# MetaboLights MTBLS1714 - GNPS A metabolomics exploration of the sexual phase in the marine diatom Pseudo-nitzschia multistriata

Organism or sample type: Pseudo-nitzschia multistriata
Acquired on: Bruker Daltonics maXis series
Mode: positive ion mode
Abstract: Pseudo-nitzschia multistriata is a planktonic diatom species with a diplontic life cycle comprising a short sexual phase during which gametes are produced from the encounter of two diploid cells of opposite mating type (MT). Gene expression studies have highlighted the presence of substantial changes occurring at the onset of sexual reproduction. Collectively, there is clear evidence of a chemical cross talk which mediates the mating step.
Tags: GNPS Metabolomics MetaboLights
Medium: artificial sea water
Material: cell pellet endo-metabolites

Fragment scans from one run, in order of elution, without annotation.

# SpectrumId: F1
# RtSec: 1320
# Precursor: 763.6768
m/z,relative abundance
393.3332,100.0
394.3366,26.1
395.3401,3.8
761.5733,10.7

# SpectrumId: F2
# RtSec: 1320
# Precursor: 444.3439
m/z,relative abundance
112.0751,5.7
138.0915,12.5
168.1377,16.6
444.3433,100.0

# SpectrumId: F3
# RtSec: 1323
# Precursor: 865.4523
m/z,relative abundance
83.0492,1.3
181.0262,6.4
437.3590,1.6
451.3760,1.7
797.5153,3.6
798.5199,2.1
865.4532,100.0

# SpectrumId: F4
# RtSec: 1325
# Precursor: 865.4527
m/z,relative abundance
181.0263,6.2
451.3746,3.7
797.5161,6.8
865.4531,100.0

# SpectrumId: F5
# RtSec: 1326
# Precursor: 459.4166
m/z,relative abundance
457.3504,4.6
457.4012,18.5
459.4166,100.0

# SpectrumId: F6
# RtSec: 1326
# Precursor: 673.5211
m/z,relative abundance
122.0962,16.9
123.0919,16.7
124.0869,39.7
607.4330,4.2
673.5201,100.0

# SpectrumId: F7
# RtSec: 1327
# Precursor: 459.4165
m/z,relative abundance
160.0496,1.3
457.3497,4.3
457.4010,12.1
459.4165,100.0

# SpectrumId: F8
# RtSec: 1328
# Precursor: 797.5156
m/z,relative abundance
495.2911,4.6
797.5155,100.0

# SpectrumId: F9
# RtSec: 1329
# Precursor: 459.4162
m/z,relative abundance
160.0490,7.5
457.3490,5.5
457.4005,14.6
459.4162,100.0

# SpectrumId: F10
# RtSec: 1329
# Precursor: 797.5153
m/z,relative abundance
85.0286,2.4
95.0853,1.3
495.2911,5.1
496.2938,1.3
797.5152,100.0

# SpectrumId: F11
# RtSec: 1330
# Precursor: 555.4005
m/z,relative abundance
255.1213,5.7
271.1665,2.4
285.2428,2.4
327.1929,2.8
553.4498,2.9
555.4005,100.0

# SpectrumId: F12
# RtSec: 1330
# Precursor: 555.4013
m/z,relative abundance
255.1197,3.0
271.1658,3.7
285.2416,3.1
305.2089,2.5
327.1917,3.4
553.4795,4.2
555.4013,100.0

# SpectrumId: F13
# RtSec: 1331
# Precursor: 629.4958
m/z,relative abundance
627.4943,6.6
627.5302,6.3
629.4953,100.0

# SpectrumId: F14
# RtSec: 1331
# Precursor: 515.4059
m/z,relative abundance
193.1200,100.0
194.1236,10.8
237.1100,32.1
238.1133,2.2
513.4273,4.7
515.4071,5.2

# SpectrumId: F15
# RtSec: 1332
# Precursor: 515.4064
m/z,relative abundance
193.1198,100.0
194.1234,11.1
237.1099,33.1
238.1134,3.1
513.4272,2.8
515.4060,4.6

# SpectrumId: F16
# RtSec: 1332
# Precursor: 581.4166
m/z,relative abundance
193.1191,3.4
237.1096,4.1
271.1670,3.7
581.4168,100.0

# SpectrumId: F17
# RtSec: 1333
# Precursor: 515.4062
m/z,relative abundance
193.1201,100.0
194.1234,9.9
237.1100,30.8
238.1135,4.1
515.4069,3.5

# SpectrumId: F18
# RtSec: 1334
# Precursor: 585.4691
m/z,relative abundance
583.4254,3.4
583.4706,2.6
585.4701,100.0

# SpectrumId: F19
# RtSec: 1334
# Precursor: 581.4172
m/z,relative abundance
89.0596,2.9
123.0415,3.0
271.1663,4.5
327.1939,3.7
581.4164,100.0

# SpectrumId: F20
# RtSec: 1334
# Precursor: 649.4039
m/z,relative abundance
90.9772,5.2
581.4159,100.0
582.4192,40.4
583.4244,8.2

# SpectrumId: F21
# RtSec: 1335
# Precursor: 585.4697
m/z,relative abundance
583.4692,8.5
585.4709,100.0

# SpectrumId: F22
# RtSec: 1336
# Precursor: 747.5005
m/z,relative abundance
493.2761,4.7
495.2924,2.4
747.5001,100.0

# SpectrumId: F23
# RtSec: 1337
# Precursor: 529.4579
m/z,relative abundance
293.1250,11.0
294.1290,2.5
527.4424,22.2
529.4582,100.0

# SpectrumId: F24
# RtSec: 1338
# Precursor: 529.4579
m/z,relative abundance
275.1150,1.7
293.1258,11.1
311.1385,1.2
527.4434,11.3
529.4584,100.0

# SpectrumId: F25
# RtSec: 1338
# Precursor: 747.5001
m/z,relative abundance
493.2786,3.9
495.2928,2.9
747.5011,100.0

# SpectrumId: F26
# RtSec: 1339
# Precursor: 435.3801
m/z,relative abundance
433.3641,3.5
435.3802,100.0

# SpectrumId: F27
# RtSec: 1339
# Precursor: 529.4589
m/z,relative abundance
275.1164,1.7
293.1262,14.9
294.1283,1.4
311.1375,2.7
527.4418,7.2
529.4586,100.0

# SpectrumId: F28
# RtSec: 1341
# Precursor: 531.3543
m/z,relative abundance
137.0572,2.2
153.0520,2.3
275.1151,8.7
293.1252,59.5
294.1288,10.3
311.1353,8.0
417.3697,2.5
529.4197,3.2
529.4574,100.0
531.3543,35.5

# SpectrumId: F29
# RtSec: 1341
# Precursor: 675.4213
m/z,relative abundance
675.4211,100.0
675.5519,2.6

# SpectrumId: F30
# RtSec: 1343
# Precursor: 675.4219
m/z,relative abundance
607.4304,4.0
673.5338,3.7
675.4234,100.0

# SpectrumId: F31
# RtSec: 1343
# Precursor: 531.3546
m/z,relative abundance
275.1152,11.9
293.1255,77.9
294.1288,13.4
311.1370,11.0
417.3695,4.7
529.4193,3.2
529.4583,100.0
531.3546,45.7

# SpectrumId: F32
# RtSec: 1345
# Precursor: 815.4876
m/z,relative abundance
747.5004,100.0
748.5041,44.7
749.5079,11.3
769.4840,4.6

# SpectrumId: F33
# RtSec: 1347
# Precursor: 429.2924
m/z,relative abundance
90.9767,15.0
158.9640,7.6
163.1113,9.7
165.0912,45.9
226.9512,24.7
324.2457,37.9
325.2506,12.0
393.3157,100.0
394.3181,22.9
429.2918,29.2

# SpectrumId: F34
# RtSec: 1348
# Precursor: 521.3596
m/z,relative abundance
391.2238,64.0
392.2267,17.6
432.2989,100.0
433.3027,32.1
519.4002,4.5
519.4384,4.5
519.4729,13.1

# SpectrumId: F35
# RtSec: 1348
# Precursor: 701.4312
m/z,relative abundance
226.9512,5.2
629.3345,3.4
633.4475,13.4
634.4489,5.0
701.4290,100.0

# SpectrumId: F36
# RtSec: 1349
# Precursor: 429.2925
m/z,relative abundance
90.9765,15.5
158.9639,15.0
165.0907,10.9
226.9516,19.3
323.2361,4.1
324.2448,56.5
325.2494,16.3
393.3156,100.0
394.3179,23.5
395.3164,4.6

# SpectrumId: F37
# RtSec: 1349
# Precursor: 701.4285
m/z,relative abundance
90.9766,3.5
226.9510,8.5
601.3408,2.9
629.3361,5.2
630.3395,3.6
633.4487,8.0
701.4301,100.0

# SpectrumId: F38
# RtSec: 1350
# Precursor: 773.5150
m/z,relative abundance
226.9510,4.7
773.5154,100.0

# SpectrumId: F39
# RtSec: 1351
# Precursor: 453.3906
m/z,relative abundance
69.0694,2.3
105.0468,2.4
303.2708,12.7
407.3116,2.1
451.3752,2.5
451.4112,27.0
453.3903,100.0

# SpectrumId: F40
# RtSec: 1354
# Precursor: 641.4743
m/z,relative abundance
641.4738,100.0
641.5444,3.5

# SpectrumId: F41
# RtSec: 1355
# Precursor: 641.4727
m/z,relative abundance
641.4733,100.0
641.5399,3.9

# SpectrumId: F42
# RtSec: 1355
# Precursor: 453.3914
m/z,relative abundance
451.3746,2.0
451.4108,10.4
453.3904,100.0

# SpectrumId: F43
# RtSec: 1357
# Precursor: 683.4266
m/z,relative abundance
627.3638,100.0
628.3671,45.5
629.3708,11.9
683.4274,28.2

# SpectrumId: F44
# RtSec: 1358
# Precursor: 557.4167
m/z,relative abundance
555.4724,10.7
557.4161,100.0

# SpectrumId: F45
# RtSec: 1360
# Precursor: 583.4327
m/z,relative abundance
311.2572,4.6
581.4745,9.9
583.4318,100.0

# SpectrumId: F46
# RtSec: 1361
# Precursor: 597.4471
m/z,relative abundance
595.3807,2.4
597.4470,100.0

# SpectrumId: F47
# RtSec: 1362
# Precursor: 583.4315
m/z,relative abundance
581.4726,14.0
583.4311,100.0

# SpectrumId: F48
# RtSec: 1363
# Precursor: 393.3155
m/z,relative abundance
323.2371,4.4
324.2460,100.0
325.2502,25.8
326.2512,4.3
393.3158,74.1

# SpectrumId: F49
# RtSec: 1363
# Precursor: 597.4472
m/z,relative abundance
597.4477,100.0

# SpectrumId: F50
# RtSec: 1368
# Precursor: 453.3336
m/z,relative abundance
187.0363,100.0
188.0396,8.2
451.3743,20.7
451.4109,7.9
453.3324,12.9

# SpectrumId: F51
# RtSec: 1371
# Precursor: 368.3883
m/z,relative abundance
368.3883,100.0
368.4241,35.5

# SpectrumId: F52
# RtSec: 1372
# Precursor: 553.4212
m/z,relative abundance
81.0701,3.9
123.1164,4.0
551.3511,3.6
551.4637,4.2
553.4207,100.0

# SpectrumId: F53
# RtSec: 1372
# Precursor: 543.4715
m/z,relative abundance
541.4573,16.7
543.4733,100.0

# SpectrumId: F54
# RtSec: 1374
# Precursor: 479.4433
m/z,relative abundance
477.3905,6.3
477.4287,9.4
479.4425,100.0

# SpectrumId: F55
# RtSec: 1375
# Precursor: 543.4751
m/z,relative abundance
541.4595,15.7
543.4738,100.0

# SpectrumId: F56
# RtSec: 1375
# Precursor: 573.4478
m/z,relative abundance
515.4804,7.0
571.4313,4.2
571.4685,11.5
573.4487,100.0

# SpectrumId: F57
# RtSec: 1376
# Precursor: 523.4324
m/z,relative abundance
267.1920,16.5
268.1974,3.0
521.4198,2.6
521.4525,9.8
523.4321,100.0

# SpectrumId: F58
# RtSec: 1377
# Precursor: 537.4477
m/z,relative abundance
265.9622,3.7
281.2083,100.0
282.2115,16.9
283.2147,2.9
537.4467,79.8

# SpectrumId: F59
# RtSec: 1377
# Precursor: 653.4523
m/z,relative abundance
541.3292,10.6
583.4298,5.6
584.4347,6.8
585.4457,4.8
596.3813,100.0
597.3854,47.0
598.3888,8.9
653.4523,42.9

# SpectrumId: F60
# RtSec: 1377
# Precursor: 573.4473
m/z,relative abundance
515.4789,8.3
571.4312,4.0
571.4677,6.3
571.5046,4.0
573.4474,100.0

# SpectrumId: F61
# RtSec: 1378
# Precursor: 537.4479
m/z,relative abundance
281.2084,71.9
282.2121,11.7
535.4676,1.8
537.4475,100.0

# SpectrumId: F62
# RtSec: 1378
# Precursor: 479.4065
m/z,relative abundance
195.1351,35.7
196.1388,4.9
223.1674,1.3
477.4257,2.8
479.4056,100.0

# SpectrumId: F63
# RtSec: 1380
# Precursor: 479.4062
m/z,relative abundance
195.1355,43.1
196.1387,4.6
223.1668,1.0
479.4061,100.0

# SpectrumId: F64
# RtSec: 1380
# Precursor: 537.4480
m/z,relative abundance
281.2083,22.2
282.2121,3.1
285.2421,2.5
311.2587,1.7
535.4669,2.8
537.4474,100.0

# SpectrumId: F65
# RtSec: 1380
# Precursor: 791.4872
m/z,relative abundance
495.2919,2.2
723.4999,100.0
724.5034,45.0
725.5065,10.0
745.4825,3.0

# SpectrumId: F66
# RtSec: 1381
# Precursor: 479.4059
m/z,relative abundance
195.1352,47.3
196.1388,5.1
479.4056,100.0

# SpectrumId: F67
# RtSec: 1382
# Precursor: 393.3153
m/z,relative abundance
124.1128,4.4
323.2363,5.9
324.2453,100.0
325.2502,31.3
326.2410,3.7
393.3155,74.8

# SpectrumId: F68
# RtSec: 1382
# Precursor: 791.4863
m/z,relative abundance
97.0284,2.1
723.4998,100.0
724.5026,43.4
725.5050,11.1
745.4833,2.2

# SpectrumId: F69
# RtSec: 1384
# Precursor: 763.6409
m/z,relative abundance
324.2449,18.8
325.2497,4.5
393.3152,100.0
394.3184,24.1
395.3150,4.8

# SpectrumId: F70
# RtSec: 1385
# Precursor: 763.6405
m/z,relative abundance
324.2449,17.9
325.2493,3.7
393.3153,100.0
394.3188,23.8
395.3164,4.5

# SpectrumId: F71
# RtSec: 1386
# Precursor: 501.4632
m/z,relative abundance
499.4466,22.2
501.4631,100.0

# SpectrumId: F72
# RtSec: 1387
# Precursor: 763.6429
m/z,relative abundance
90.9765,4.9
158.9641,4.4
226.9513,9.5
324.2448,22.3
325.2512,4.5
393.3152,100.0
394.3180,24.1
395.3155,4.5

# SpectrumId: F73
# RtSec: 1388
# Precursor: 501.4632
m/z,relative abundance
226.9519,2.0
499.4468,18.0
501.4621,100.0

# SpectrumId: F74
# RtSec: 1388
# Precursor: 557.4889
m/z,relative abundance
124.0863,2.1
293.1248,7.9
555.4725,10.8
557.4882,100.0

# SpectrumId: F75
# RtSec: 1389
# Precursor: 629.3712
m/z,relative abundance
90.9767,2.6
559.4311,18.7
560.4349,10.1
561.4396,2.4
571.5053,1.1
627.5290,4.5
629.3708,100.0

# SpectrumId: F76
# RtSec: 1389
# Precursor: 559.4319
m/z,relative abundance
124.0873,4.2
293.1253,24.8
294.1278,5.0
311.1345,3.1
331.2235,3.4
501.4624,3.9
557.4484,4.6
557.4884,85.4
559.4313,100.0

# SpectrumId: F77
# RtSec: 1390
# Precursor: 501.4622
m/z,relative abundance
499.4467,20.8
501.4630,100.0

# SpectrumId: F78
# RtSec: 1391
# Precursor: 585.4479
m/z,relative abundance
331.1883,5.2
583.5013,5.7
585.4477,100.0

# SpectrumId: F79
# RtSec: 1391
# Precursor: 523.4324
m/z,relative abundance
267.1927,100.0
268.1960,15.9
523.4313,39.7

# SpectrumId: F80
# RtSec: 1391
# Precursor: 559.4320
m/z,relative abundance
124.0868,4.6
275.1141,8.8
293.1257,66.1
294.1290,17.6
311.1354,7.5
557.4510,4.6
557.4888,100.0
559.4318,63.9

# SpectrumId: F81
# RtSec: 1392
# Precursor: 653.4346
m/z,relative abundance
90.9762,7.5
585.4462,100.0
586.4507,33.9
587.4525,9.0
594.3658,18.6
595.3699,11.1

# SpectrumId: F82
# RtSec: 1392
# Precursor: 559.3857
m/z,relative abundance
124.0869,8.3
275.1152,11.0
293.1258,100.0
294.1288,8.9
311.1357,11.9
389.2073,7.3
501.4638,5.4
557.4891,79.0
559.3857,60.6

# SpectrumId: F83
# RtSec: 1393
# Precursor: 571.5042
m/z,relative abundance
389.2083,3.4
569.4888,13.5
571.5048,100.0

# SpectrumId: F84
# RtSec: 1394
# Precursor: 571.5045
m/z,relative abundance
389.2110,1.7
569.4889,12.2
571.5050,100.0

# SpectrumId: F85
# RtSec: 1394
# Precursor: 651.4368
m/z,relative abundance
90.9769,8.0
101.0708,4.8
585.4476,100.0
586.4507,26.2
594.3671,21.4
595.3710,11.4
649.4528,5.7
651.4380,10.1

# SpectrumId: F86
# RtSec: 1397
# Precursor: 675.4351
m/z,relative abundance
611.4622,27.1
673.5710,9.3
675.4341,100.0

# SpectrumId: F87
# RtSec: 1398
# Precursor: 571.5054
m/z,relative abundance
569.4894,10.0
571.5049,100.0

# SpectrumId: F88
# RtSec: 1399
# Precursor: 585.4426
m/z,relative abundance
357.2397,3.1
529.3843,28.0
530.3882,8.2
583.5044,3.3
585.4470,100.0

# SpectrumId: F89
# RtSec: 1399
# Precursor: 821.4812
m/z,relative abundance
431.1855,11.1
433.2372,16.2
445.2006,16.9
446.2066,8.7
447.2156,13.7
459.2181,10.4
460.2231,12.5
461.2302,14.1
819.5851,11.9
821.4824,100.0

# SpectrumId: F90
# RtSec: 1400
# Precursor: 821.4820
m/z,relative abundance
431.1848,8.9
433.2353,10.8
434.2425,9.2
445.2000,10.7
447.2167,13.6
459.2155,8.5
460.2237,11.5
461.2313,17.6
819.5858,10.3
821.4820,100.0

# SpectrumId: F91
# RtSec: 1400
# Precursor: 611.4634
m/z,relative abundance
611.4626,100.0

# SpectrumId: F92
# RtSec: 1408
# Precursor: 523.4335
m/z,relative abundance
455.3832,7.2
521.4524,6.3
523.4329,100.0

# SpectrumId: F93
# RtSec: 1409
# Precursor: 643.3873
m/z,relative abundance
573.4461,4.9
641.5449,16.8
643.3867,100.0

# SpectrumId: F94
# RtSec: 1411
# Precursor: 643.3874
m/z,relative abundance
641.5456,10.3
643.3869,100.0

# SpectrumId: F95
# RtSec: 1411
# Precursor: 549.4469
m/z,relative abundance
547.4676,7.4
547.5032,5.0
549.4473,100.0

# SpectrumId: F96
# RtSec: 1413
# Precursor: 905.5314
m/z,relative abundance
459.2167,15.7
493.1797,15.6
494.1841,18.4
495.1923,12.7
567.2149,14.9
627.2358,100.0
628.2389,37.4
629.2330,27.8
903.5250,29.1
905.5289,20.2

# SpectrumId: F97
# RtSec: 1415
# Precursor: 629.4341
m/z,relative abundance
90.9763,15.6
561.4468,100.0
562.4498,34.4
563.4535,6.3
627.5296,10.0

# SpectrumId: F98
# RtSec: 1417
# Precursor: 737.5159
m/z,relative abundance
495.2917,4.8
737.5157,100.0

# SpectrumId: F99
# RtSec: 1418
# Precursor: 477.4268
m/z,relative abundance
475.4107,4.1
477.4264,100.0

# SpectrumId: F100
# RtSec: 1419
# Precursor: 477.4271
m/z,relative abundance
475.4111,4.7
477.4269,100.0

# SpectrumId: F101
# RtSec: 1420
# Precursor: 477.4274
m/z,relative abundance
475.4098,2.6
477.4269,100.0

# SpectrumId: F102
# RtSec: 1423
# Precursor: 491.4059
m/z,relative abundance
491.4061,100.0
491.4404,3.2

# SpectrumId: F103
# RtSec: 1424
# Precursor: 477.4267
m/z,relative abundance
477.4267,100.0

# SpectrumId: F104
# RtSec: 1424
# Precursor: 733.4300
m/z,relative abundance
431.1859,18.0
433.2387,10.4
445.2018,23.1
446.2066,17.5
447.2129,9.0
459.2165,10.6
460.2237,12.3
461.2306,9.9
505.2212,9.1
733.4296,100.0

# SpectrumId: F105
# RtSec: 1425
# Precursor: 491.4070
m/z,relative abundance
489.4280,0.9
491.4061,100.0

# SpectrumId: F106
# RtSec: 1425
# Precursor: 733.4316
m/z,relative abundance
431.1847,12.5
433.2377,11.0
434.2426,7.4
445.2020,17.6
446.2064,13.4
447.2147,8.8
459.2165,7.4
460.2242,14.5
461.2319,13.1
733.4321,100.0

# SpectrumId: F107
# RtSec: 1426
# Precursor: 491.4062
m/z,relative abundance
489.4265,1.0
491.4067,100.0

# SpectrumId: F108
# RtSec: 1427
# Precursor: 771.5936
m/z,relative abundance
90.9766,11.6
226.9511,20.6
362.9248,8.0
430.9147,5.3
769.6285,6.3
771.5940,100.0

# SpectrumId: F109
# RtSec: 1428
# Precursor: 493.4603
m/z,relative abundance
491.4069,100.0
493.4585,95.0

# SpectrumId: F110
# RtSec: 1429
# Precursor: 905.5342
m/z,relative abundance
459.2159,16.7
460.2217,13.4
493.1778,24.4
494.1852,26.0
495.1885,13.6
567.2140,18.3
627.2358,100.0
628.2374,43.3
629.2354,41.9
905.5304,19.9

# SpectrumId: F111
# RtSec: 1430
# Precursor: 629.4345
m/z,relative abundance
90.9762,8.4
561.4479,100.0
562.4512,41.2
563.4542,7.2
627.4944,4.6
627.5310,10.6

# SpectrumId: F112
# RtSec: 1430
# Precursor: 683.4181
m/z,relative abundance
613.4808,5.8
683.4188,100.0

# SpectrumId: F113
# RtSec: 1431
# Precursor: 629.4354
m/z,relative abundance
90.9765,14.0
561.4481,100.0
562.4510,37.2
563.4552,5.9
627.5313,5.2
627.5660,2.5

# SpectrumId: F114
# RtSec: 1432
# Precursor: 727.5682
m/z,relative abundance
683.4183,4.3
684.4222,48.8
685.4265,14.4
686.4278,2.5
725.6024,3.3
727.5691,100.0

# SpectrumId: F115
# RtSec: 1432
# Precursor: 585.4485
m/z,relative abundance
583.5053,6.7
585.4478,100.0

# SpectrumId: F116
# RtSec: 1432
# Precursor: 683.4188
m/z,relative abundance
683.4184,100.0
683.5455,1.1

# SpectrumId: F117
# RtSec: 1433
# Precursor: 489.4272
m/z,relative abundance
487.3592,10.0
489.4268,100.0

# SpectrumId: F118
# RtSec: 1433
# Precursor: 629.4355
m/z,relative abundance
90.9763,14.7
561.4479,100.0
562.4509,36.9
563.4559,7.2
627.5309,4.1
627.5678,2.7
